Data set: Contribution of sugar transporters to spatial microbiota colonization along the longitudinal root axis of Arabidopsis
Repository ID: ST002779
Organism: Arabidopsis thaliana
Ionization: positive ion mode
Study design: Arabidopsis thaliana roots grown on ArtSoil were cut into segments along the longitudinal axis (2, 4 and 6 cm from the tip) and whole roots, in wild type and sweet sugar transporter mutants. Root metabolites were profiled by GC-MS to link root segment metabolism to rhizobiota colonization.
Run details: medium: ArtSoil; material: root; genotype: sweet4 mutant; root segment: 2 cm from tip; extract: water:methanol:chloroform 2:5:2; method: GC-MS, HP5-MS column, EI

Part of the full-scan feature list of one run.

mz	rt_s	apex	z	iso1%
243.1	810	2.8e4	1	22
171.1	810	2.6e4	1	21
100.0	810	1.6e4	-	-
292.1	811	3.0e4	-	-
333.1	811	3.5e4	-	-
307.1	811	1.6e4	1	31
334.1	811	1.4e4	-	-
217.1	811	6.9e4	-	-
205.1	811	6.2e4	1	21
103.0	811	3.0e4	1	10
117.0	811	1.8e4	-	-
394.2	811	1.8e4	1	42
319.1	811	1.6e4	1	33
189.1	811	1.5e4	1	22
357.1	812	3.9e4	1	25
299.1	812	3.9e4	1	26
146.1	813	1.3e4	-	-
156.1	813	7.7e5	1	15
73.1	813	3.6e5	1	13
155.1	813	3.3e5	-	-
245.1	813	2.3e5	1	23
75.0	813	1.2e5	1	8
203.1	813	9.6e4	-	-
131.1	813	6.3e4	-	-
347.2	813	6.1e4	1	29
128.1	813	5.9e4	-	-
229.1	813	4.1e4	-	-
145.1	813	4.0e4	-	-
126.1	813	3.3e4	-	-
114.1	813	3.2e4	-	-
227.1	813	3.1e4	-	-
100.0	813	3.1e4	-	-
139.1	813	2.9e4	-	-
204.1	813	2.6e4	-	-
230.1	813	2.5e4	-	-
130.1	813	2.4e4	-	-
116.0	813	2.3e4	-	-
301.1	813	2.3e4	-	-
362.2	813	2.3e4	1	31
115.0	813	2.0e4	-	-
142.0	813	2.0e4	-	-
132.0	813	1.8e4	-	-
188.1	813	1.8e4	-	-
228.1	813	1.3e4	-	-
216.1	813	1.3e4	-	-
133.0	814	3.1e4	-	-
273.1	814	2.0e4	1	30
72.1	814	1.6e4	-	-
244.1	814	1.3e4	-	-
257.1	814	1.8e4	-	-
218.1	814	5.9e4	-	-
232.1	814	2.9e4	1	26
219.1	814	2.5e4	-	-
217.1	814	2.1e5	-	-
450.2	814	1.8e4	1	37
191.1	814	1.3e4	1	20
305.1	814	1.3e4	1	26
292.1	817	2.8e4	1	29
295.1	821	1.4e4	1	22
103.0	825	1.8e4	1	13
292.1	825	4.2e4	1	30
217.1	825	2.4e4	1	22
214.1	829	2.2e4	1	17
121.0	829	1.8e4	1	9
120.0	829	1.6e4	-	-
334.2	831	2.8e4	1	33
128.1	831	1.6e4	-	-
244.1	831	1.5e4	1	27
204.1	832	2.1e4	1	24
204.1	838	3.0e4	1	23
191.1	838	1.5e4	1	20
73.1	840	8.9e4	-	-
273.1	841	1.1e5	1	21
347.1	841	2.9e4	1	28
375.1	841	2.5e4	1	31
363.2	841	2.4e4	1	32
211.0	841	1.6e4	1	21
258.2	845	4.4e4	1	21
117.0	845	2.0e4	-	-
285.2	845	1.7e4	1	26
118.1	847	1.6e4	-	-
73.1	857	2.0e5	1	10
173.0	857	1.1e5	1	15
157.0	857	7.6e4	1	15
316.1	857	6.6e4	1	24
290.1	857	5.5e4	1	24
129.0	857	2.9e4	-	-
133.0	857	2.8e4	-	-
103.0	857	1.7e4	1	15
246.1	857	1.5e4	-	-
117.0	857	1.5e4	-	-
217.1	857	1.4e4	-	-
89.0	857	1.4e4	1	12
245.1	864	6.0e4	1	23
228.1	866	1.8e4	1	22
157.0	870	1.8e4	1	15
173.0	870	2.4e4	1	16
316.1	870	1.3e4	1	26
217.1	872	8.1e4	1	20
103.0	872	6.7e4	1	10
307.2	872	5.7e4	1	29
205.1	875	4.3e4	1	20
275.1	875	2.6e4	1	29
219.1	875	2.1e4	-	-
292.1	875	1.9e4	1	32
247.1	875	1.8e4	1	24
305.1	875	1.4e4	1	32
129.0	875	1.4e4	-	-
157.0	875	2.3e4	-	-
117.0	875	1.9e4	-	-
331.2	876	5.6e5	1	31
73.1	876	5.0e5	1	11
188.1	876	2.1e5	-	-
187.1	876	1.6e5	-	-
243.1	876	1.2e5	1	24
189.1	876	1.2e5	-	-
100.0	876	1.1e5	-	-
201.1	876	8.0e4	-	-
261.1	876	6.9e4	1	30
171.1	876	5.7e4	-	-
146.1	876	5.7e4	-	-
173.1	876	4.7e4	-	-
330.2	876	4.0e4	-	-
245.1	876	3.8e4	-	-
131.0	876	3.6e4	-	-
130.0	876	3.5e4	-	-
190.1	876	3.2e4	-	-
258.1	876	3.1e4	-	-
174.0	876	2.9e4	-	-
172.1	876	2.9e4	-	-
133.0	876	2.8e4	-	-
72.1	876	2.7e4	-	-
317.1	876	2.6e4	-	-
202.1	876	2.4e4	-	-
116.0	876	2.2e4	-	-
101.0	876	2.1e4	-	-
99.0	876	2.0e4	-	-
132.0	876	2.0e4	-	-
204.1	876	1.9e4	-	-
259.1	876	1.7e4	-	-
191.1	876	1.5e4	1	19
159.0	876	1.5e4	-	-
242.1	876	1.4e4	-	-
102.0	876	1.4e4	-	-
158.0	876	1.3e4	-	-
115.0	876	1.3e4	-	-
246.1	876	1.3e4	-	-
431.2	876	1.6e5	1	37
446.2	876	1.4e5	1	40
316.1	876	6.5e4	-	-
357.1	876	5.4e4	1	35
356.2	876	4.0e4	-	-
217.1	876	7.3e4	1	22
103.0	877	5.2e4	1	12
307.2	877	5.1e4	1	31
518.3	878	4.5e4	1	47
428.2	878	2.9e4	1	42
191.1	881	5.0e4	1	19
204.1	881	1.1e5	-	-
73.1	885	1.0e6	1	9
147.1	885	8.4e5	1	16
117.0	885	1.5e5	1	11
130.0	885	4.2e4	-	-
216.1	885	3.6e4	-	-
100.0	885	2.4e4	-	-
232.1	885	2.2e4	-	-
244.1	885	2.0e4	-	-
203.1	885	1.7e4	-	-
173.1	885	1.5e4	-	-
175.0	885	1.5e4	-	-
172.1	885	1.5e4	-	-
186.1	885	1.4e4	-	-
343.1	885	1.3e4	-	-
83.0	885	1.3e4	-	-
145.0	885	1.3e4	-	-
319.2	885	1.7e6	1	30
205.1	885	1.2e6	1	19
160.1	885	6.3e5	1	17
217.1	885	5.1e5	1	22
103.1	885	2.3e5	1	11
157.0	885	2.1e5	1	18
129.1	885	1.8e5	-	-
229.1	885	1.6e5	-	-
204.1	885	1.2e5	-	-
133.0	885	1.2e5	1	17
189.1	885	1.2e5	-	-
291.1	885	7.1e4	1	32
307.2	885	6.8e4	1	28
191.1	885	6.8e4	1	19
231.1	885	6.4e4	-	-
305.1	885	5.9e4	-	-
277.1	885	5.5e4	-	-
89.0	885	5.4e4	1	9
364.2	885	5.2e4	-	-
131.0	885	4.7e4	-	-
230.1	885	4.5e4	-	-
274.1	885	4.4e4	1	31
262.1	885	4.1e4	1	24
201.1	885	4.0e4	-	-
233.1	885	3.6e4	-	-
